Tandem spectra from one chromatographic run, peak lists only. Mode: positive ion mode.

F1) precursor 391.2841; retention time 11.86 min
56.9392 (4) 70.9682 (6) 81.9016 (4) 128.0730 (38) 129.0934 (3) 145.0132 (3) 148.8757 (100) 152.9699 (2) 166.8922 (3) 172.9514 (12) 191.0672 (6) 198.9865 (26) 227.1128 (4) 239.0941 (4) 244.1062 (3) 257.0832 (2) 262.1338 (5) 284.0750 (4) 302.1123 (10)

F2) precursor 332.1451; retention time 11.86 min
69.9553 (100) 73.9978 (7) 84.0128 (7) 87.9394 (12) 101.9684 (6) 106.0483 (9) 116.0897 (8) 119.9981 (12) 125.0358 (12) 129.1494 (6) 129.9677 (6) 133.0659 (6) 149.0118 (15) 166.9689 (14) 181.0316 (47) 184.9765 (57) 189.0182 (6) 196.1036 (6) 198.9830 (8) 202.9052 (11) 209.0827 (29) 213.2059 (7) 217.0554 (73) 219.0351 (6) 226.0864 (5) 227.0006 (6) 231.0261 (7) 242.1413 (7) 245.0305 (18) 255.0860 (32) 272.0965 (14) 279.0147 (17) 286.0946 (12) 289.9635 (11) 297.1218 (18) 314.1096 (8)

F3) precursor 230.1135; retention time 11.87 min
69.9904 (39) 70.9539 (10) 81.9568 (24) 84.9707 (5) 86.0879 (33) 86.9799 (22) 95.0020 (6) 98.0529 (8) 98.9968 (12) 99.8963 (5) 110.0171 (4) 111.0052 (4) 113.0844 (6) 116.0737 (48) 116.9884 (30) 123.0125 (47) 124.9819 (59) 126.8890 (13) 127.9850 (50) 135.0976 (7) 140.0979 (4) 141.1336 (24) 148.0235 (5) 152.9032 (5) 159.8614 (4) 165.9686 (8) 168.9563 (100) 171.0733 (26) 171.9873 (8) 183.9468 (5) 187.1252 (57) 188.0533 (5) 195.0233 (12) 195.9440 (88) 212.0832 (29) 212.9317 (10)

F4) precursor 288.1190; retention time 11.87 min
61.0549 (3) 69.0133 (3) 69.8773 (100) 71.9613 (2) 74.0074 (6) 83.9043 (8) 88.1214 (4) 96.9471 (4) 108.9662 (3) 111.1180 (5) 124.9334 (7) 130.0374 (3) 140.9880 (7) 147.8844 (3) 153.0733 (8) 157.8528 (3) 167.0475 (8) 170.9954 (5) 172.9628 (60) 175.1662 (3) 176.9894 (2) 182.8851 (27) 185.0375 (20) 186.9976 (73) 194.1668 (3) 195.0327 (3) 196.0891 (4) 197.9428 (2) 210.8846 (11) 213.2180 (2) 225.2855 (3) 227.9042 (4) 243.0044 (3) 253.1379 (19) 256.0480 (3) 270.0851 (5)

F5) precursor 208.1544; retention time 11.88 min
58.8960 (12) 69.9055 (14) 73.9717 (11) 87.9750 (6) 96.0389 (3) 132.0889 (8) 146.0044 (100) 149.9700 (7)

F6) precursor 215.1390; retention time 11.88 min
54.8951 (7) 70.0350 (34) 71.9559 (69) 115.9254 (100) 156.9948 (4)

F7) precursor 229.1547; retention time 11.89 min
69.9621 (29) 85.9665 (66) 115.9546 (100) 184.0202 (3)

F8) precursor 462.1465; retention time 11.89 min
72.9817 (9) 85.0160 (3) 90.8910 (17) 126.9319 (4) 141.0373 (7) 144.9354 (4) 148.8758 (23) 159.0556 (4) 166.8448 (11) 223.0887 (5) 225.0609 (9) 324.9673 (11) 340.9681 (46) 342.9800 (3) 358.9246 (100) 360.0448 (3) 360.7746 (3) 368.1294 (3) 428.9276 (3)

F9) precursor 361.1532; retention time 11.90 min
56.9578 (8) 72.9408 (6) 84.9190 (100) 91.0797 (67) 91.9703 (7) 97.0231 (19) 97.9863 (20) 104.9504 (5) 114.9328 (7) 126.9223 (53) 127.9731 (36) 129.0162 (27) 144.9039 (68) 145.9200 (36) 155.9892 (7) 163.0560 (19) 163.8940 (7) 180.9993 (6) 184.0362 (6) 231.1004 (9) 235.7317 (13) 240.9376 (9) 253.0562 (8) 267.0370 (7) 269.0452 (13) 270.0224 (8) 271.0638 (29) 272.2668 (6) 283.0374 (7) 288.3206 (7) 289.1471 (28) 297.0685 (7) 299.0607 (11) 300.8069 (13) 314.9833 (24) 325.8484 (6)

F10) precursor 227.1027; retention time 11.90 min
56.0380 (7) 56.9289 (7) 66.8884 (4) 69.0752 (6) 70.9786 (11) 81.0765 (4) 82.9789 (6) 83.9465 (100) 85.0081 (32) 95.0577 (3) 97.0431 (6) 98.1247 (5) 99.9224 (4) 107.0113 (8) 109.0462 (10) 115.9808 (47) 118.9513 (3) 121.0888 (11) 123.0339 (5) 123.9281 (9) 125.0408 (4) 130.9048 (10) 132.9200 (3) 134.9792 (4) 135.8180 (3) 137.9180 (5) 139.0064 (13) 148.9461 (9) 152.1626 (3) 153.9597 (5) 162.8320 (3) 173.2126 (4) 181.0653 (18) 185.1466 (9) 195.1929 (5) 212.0424 (8)

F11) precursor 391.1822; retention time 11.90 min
56.9127 (4) 70.9891 (4) 127.9861 (54) 129.0961 (4) 130.0594 (3) 148.9004 (100) 167.0248 (4) 172.9438 (17) 191.0908 (8) 199.0717 (28) 227.0906 (5) 238.9935 (4) 244.0713 (6) 257.0387 (7) 258.0803 (2) 262.1256 (9) 285.0428 (3) 302.2371 (14) 328.2174 (3)

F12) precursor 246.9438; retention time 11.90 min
69.0961 (10) 70.1025 (7) 71.9158 (38) 83.9789 (66) 84.8735 (47) 86.0158 (100) 87.0395 (10) 98.0018 (7) 102.8876 (13) 109.9059 (15) 112.8975 (10) 114.9533 (9) 118.0620 (15) 124.1200 (8) 129.0673 (9) 130.0346 (14) 131.9534 (21) 138.0405 (8) 141.1069 (56) 143.0028 (13) 155.0183 (10) 156.0197 (24) 158.0854 (6) 158.8493 (78) 165.9755 (32) 176.0219 (6) 183.2105 (15) 184.1168 (37) 187.0411 (23) 194.9348 (10) 201.0953 (42) 204.9120 (34) 214.8526 (14) 218.8072 (10) 230.1416 (9) 232.8742 (10)

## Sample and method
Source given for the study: grassland soil
Instrument: Orbitrap Fusion
Preparation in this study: Soil extracted with water; analysed by LC-MS on an Orbitrap Fusion.
Study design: Water extract of grassland soil from a prairie biological station was analysed by LC-MS as a tutorial dataset.
Extract: water
Material: soil
Method: Orbitrap Fusion
Setting: prairie grassland
Dataset: Konza Prairie soil LCMS analysis
